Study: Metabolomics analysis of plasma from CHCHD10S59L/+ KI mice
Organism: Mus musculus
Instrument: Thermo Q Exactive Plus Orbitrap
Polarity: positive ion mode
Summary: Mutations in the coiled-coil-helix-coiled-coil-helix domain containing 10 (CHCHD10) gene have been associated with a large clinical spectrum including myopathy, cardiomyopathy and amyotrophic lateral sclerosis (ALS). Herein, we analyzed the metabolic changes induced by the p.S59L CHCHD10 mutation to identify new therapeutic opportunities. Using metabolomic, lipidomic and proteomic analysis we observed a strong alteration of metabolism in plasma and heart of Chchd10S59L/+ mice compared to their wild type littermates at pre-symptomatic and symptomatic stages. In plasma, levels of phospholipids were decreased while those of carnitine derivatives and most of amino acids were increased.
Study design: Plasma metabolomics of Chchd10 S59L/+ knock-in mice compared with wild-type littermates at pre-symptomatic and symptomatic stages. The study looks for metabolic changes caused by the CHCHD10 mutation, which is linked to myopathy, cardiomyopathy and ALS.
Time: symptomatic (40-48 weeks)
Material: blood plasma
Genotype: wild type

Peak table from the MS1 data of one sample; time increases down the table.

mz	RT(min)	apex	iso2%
111.092	1.83	6.2e5	-
292.228	1.83	5.7e5	-
231.106	1.83	5.5e5	-
263.238	1.83	5.3e5	-
135.081	1.83	4.9e5	-
226.181	1.83	4.6e5	-
160.134	1.83	4.4e5	-
293.212	1.83	4.3e5	-
133.101	1.83	4.1e5	-
308.223	1.83	4.0e5	-
196.145	1.83	4.0e5	-
376.260	1.83	3.9e5	-
182.154	1.83	3.7e5	-
383.332	1.83	3.6e5	-
228.196	1.83	3.5e5	-
278.249	1.83	3.5e5	-
401.343	1.83	3.4e5	-
393.287	1.83	3.3e5	-
171.102	1.83	3.3e5	-
323.245	1.83	3.0e5	-
198.149	1.83	3.0e5	-
337.202	1.83	3.0e5	-
277.217	1.83	2.9e5	-
324.265	1.83	2.7e5	-
312.254	1.83	2.7e5	-
340.260	1.83	2.7e5	-
295.227	1.83	2.6e5	-
210.149	1.83	2.6e5	-
189.113	1.83	2.6e5	-
654.334	1.83	2.3e5	-
183.077	1.84	4.4e5	-
448.052	1.84	1.7e6	-
90.056	1.85	5.3e5	-
179.041	1.85	1.0e6	-
395.049	1.85	3.7e5	-
389.058	1.85	3.2e5	-
115.051	1.86	1.5e6	-
133.061	1.86	9.0e5	-
449.216	1.86	6.6e5	-
283.051	1.86	6.4e5	-
195.077	1.86	3.7e5	-
269.096	1.86	3.5e5	-
485.291	1.87	1.4e6	-
326.253	1.87	1.3e6	-
177.044	1.87	1.2e6	-
298.275	1.87	9.5e5	-
294.244	1.87	8.9e5	-
338.342	1.87	8.6e5	-
279.233	1.87	7.7e5	-
310.238	1.87	7.4e5	-
167.155	1.87	6.4e5	-
281.268	1.87	5.6e5	-
292.228	1.87	4.5e5	-
263.238	1.87	4.2e5	-
376.260	1.87	4.0e5	-
129.066	1.87	2.7e5	-
497.061	1.88	1.7e6	-
711.073	1.88	1.5e6	-
501.055	1.88	1.5e6	-
717.064	1.88	9.6e5	-
442.061	1.88	9.0e5	-
709.075	1.88	8.3e5	-
450.049	1.88	7.2e5	-
495.064	1.88	6.7e5	-
503.052	1.88	6.6e5	-
287.045	1.88	6.2e5	-
719.061	1.88	4.0e5	-
552.061	1.88	3.0e5	-
553.060	1.88	2.8e5	-
605.064	1.88	2.8e5	-
554.058	1.88	2.7e5	-
505.049	1.88	2.3e5	-
104.108	1.89	9.9e5	-
86.097	1.89	4.1e5	-
93.045	1.89	3.1e5	-
89.060	1.89	2.8e5	-
336.054	1.90	1.5e6	-
285.048	1.90	8.1e5	-
391.055	1.90	8.0e5	-
393.052	1.90	7.5e5	-
61.035	1.90	4.5e5	-
181.038	1.90	3.7e5	-
344.042	1.90	2.4e5	-
104.108	1.91	1.2e6	-
342.045	1.91	9.1e5	-
62.044	1.91	9.0e5	-
338.343	1.91	7.6e5	-
293.212	1.91	2.7e5	-
485.291	1.92	1.6e6	-
369.353	1.92	1.0e6	-
326.253	1.92	9.2e5	-
298.275	1.92	7.8e5	-
337.261	1.92	7.0e5	-
502.318	1.92	6.2e5	-
281.268	1.92	5.3e5	-
279.233	1.92	5.2e5	-
210.161	1.92	5.2e5	-
310.238	1.92	4.6e5	-
292.228	1.92	4.2e5	-
263.238	1.92	3.7e5	-
86.097	1.92	3.7e5	-
129.066	1.92	3.4e5	-
226.181	1.92	2.9e5	-
309.112	1.93	3.2e5	-
87.056	1.93	2.5e5	-
220.097	1.93	1.7e6	-
133.086	1.93	3.4e5	-
62.044	1.94	1.7e6	-
173.067	1.94	1.1e6	-
62.038	1.94	1.1e6	-
130.062	1.94	6.1e5	-
113.035	1.94	2.3e5	-
102.067	1.94	1.0e6	-
169.036	1.94	3.9e5	-
402.133	1.95	7.7e5	28
434.268	1.95	6.4e5	-
410.268	1.95	6.2e5	-
230.139	1.95	6.1e5	-
205.042	1.95	4.9e5	-
393.241	1.95	3.9e5	-
138.055	1.95	3.8e5	-
223.053	1.95	1.3e6	33
471.198	1.95	9.2e5	31
177.047	1.95	4.6e5	-
309.218	1.95	4.0e5	-
209.118	1.95	3.1e5	-
126.092	1.95	2.4e5	-
259.166	1.96	1.8e6	-
286.177	1.96	1.7e6	-
191.107	1.96	1.1e6	-
320.138	1.96	1.1e6	32
323.234	1.96	6.3e5	-
173.129	1.96	5.7e5	-
228.171	1.96	4.2e5	-
168.139	1.96	4.1e5	-
340.260	1.96	3.3e5	-
328.233	1.96	3.1e5	-
357.239	1.96	1.4e6	-
185.165	1.96	9.0e5	-
550.851	1.96	8.1e5	-
527.834	1.96	5.9e5	-
218.139	1.96	4.0e5	-
373.234	1.96	2.4e5	-
305.158	1.97	1.3e6	-
509.824	1.97	7.7e5	20
362.255	1.97	3.9e5	-
227.148	1.97	2.9e5	-
263.103	1.97	2.5e5	-
339.229	1.97	1.1e6	-
311.234	1.97	8.0e5	-
255.098	1.97	5.9e5	-
327.229	1.97	5.9e5	-
370.307	1.97	5.6e5	-
530.349	1.97	5.3e5	-
337.261	1.97	3.9e5	-
341.317	1.97	3.9e5	-
369.353	1.97	3.8e5	-
173.101	1.97	3.1e5	-
513.819	1.98	4.8e5	-
313.213	1.98	3.1e5	-
236.092	1.98	1.3e6	-
319.202	1.98	3.2e5	-
326.234	1.98	2.6e5	-
329.244	1.99	3.1e5	-
280.264	1.99	1.0e6	-
341.244	1.99	5.1e5	-
294.243	1.99	4.7e5	-
104.108	1.99	4.6e5	-
485.291	1.99	3.0e5	-
298.275	1.99	3.0e5	-
308.223	1.99	2.7e5	-
310.238	1.99	2.6e5	-
332.332	2.00	5.0e5	-
245.077	2.00	2.3e5	-
246.134	2.00	2.8e5	-
343.224	2.00	2.5e5	-
340.232	2.00	2.3e5	-
231.171	2.01	1.1e6	-
438.297	2.01	4.7e5	-
321.218	2.01	4.1e5	-
456.308	2.01	3.2e5	-
253.094	2.01	2.3e5	-
186.113	2.01	3.7e5	-
256.074	2.01	3.3e5	-
233.150	2.02	5.2e5	-
240.171	2.02	3.3e5	-
476.349	2.02	2.9e5	-
153.041	2.03	8.7e5	-
133.076	2.03	5.0e5	-
336.229	2.03	9.8e5	-
247.014	2.03	5.7e5	-
236.084	2.03	5.8e5	31
676.955	2.03	3.2e5	-
291.244	2.03	2.9e5	-
91.055	2.03	2.3e5	-
430.127	2.04	1.3e6	-
173.118	2.04	8.7e5	-
655.500	2.04	6.5e5	-
279.138	2.04	4.7e5	-
67.055	2.04	4.5e5	-
